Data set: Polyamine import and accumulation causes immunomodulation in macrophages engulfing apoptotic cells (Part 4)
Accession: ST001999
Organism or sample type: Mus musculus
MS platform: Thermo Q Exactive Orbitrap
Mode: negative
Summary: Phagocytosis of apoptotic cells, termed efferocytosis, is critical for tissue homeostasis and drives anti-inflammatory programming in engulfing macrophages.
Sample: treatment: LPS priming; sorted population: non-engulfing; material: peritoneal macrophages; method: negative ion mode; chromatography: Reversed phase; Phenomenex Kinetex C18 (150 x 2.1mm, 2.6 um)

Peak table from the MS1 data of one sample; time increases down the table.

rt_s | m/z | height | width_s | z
45 | 720.950 | 3.1e4 | 3 | -
45 | 586.974 | 3.1e4 | 3 | -
45 | 650.490 | 2.4e4 | 8 | -
45 | 642.981 | 2.0e5 | 12 | 1
45 | 724.984 | 1.7e5 | 13 | -
45 | 649.988 | 8.3e4 | 10 | -
45 | 567.985 | 7.5e4 | 8 | 2
45 | 683.981 | 6.5e4 | 8 | -
45 | 672.968 | 6.4e4 | 8 | -
45 | 661.969 | 5.5e4 | 5 | -
45 | 293.011 | 4.9e4 | 15 | -
45 | 627.974 | 4.5e4 | 7 | -
45 | 572.958 | 4.1e4 | 5 | -
45 | 743.971 | 3.9e4 | 4 | -
45 | 709.978 | 3.7e4 | 2 | -
45 | 531.956 | 3.2e4 | 3 | -
45 | 580.974 | 2.9e4 | 5 | -
45 | 751.963 | 2.7e4 | 7 | -
45 | 734.928 | 2.6e4 | 2 | -
45 | 802.012 | 2.6e4 | 9 | -
45 | 602.481 | 2.0e4 | 4 | -
45 | 160.060 | 2.0e4 | 6 | -
45 | 738.999 | 1.9e5 | 10 | -
45 | 471.033 | 8.1e4 | 13 | -
45 | 601.979 | 5.7e4 | 8 | -
45 | 822.960 | 4.7e4 | 6 | -
45 | 519.975 | 4.2e4 | 6 | -
45 | 904.963 | 3.9e4 | 7 | -
45 | 732.969 | 3.8e4 | 6 | -
45 | 510.979 | 3.5e4 | 4 | -
45 | 898.933 | 3.3e4 | 6 | -
45 | 703.950 | 2.2e4 | 3 | -
45 | 291.024 | 1.8e4 | 12 | -
46 | 806.987 | 1.2e5 | 13 | 1
46 | 710.967 | 7.4e4 | 10 | -
46 | 698.978 | 4.9e4 | 9 | -
46 | 658.000 | 3.9e4 | 11 | -
46 | 609.488 | 2.9e4 | 5 | -
46 | 616.974 | 2.8e4 | 9 | -
46 | 140.034 | 2.1e4 | 4 | -
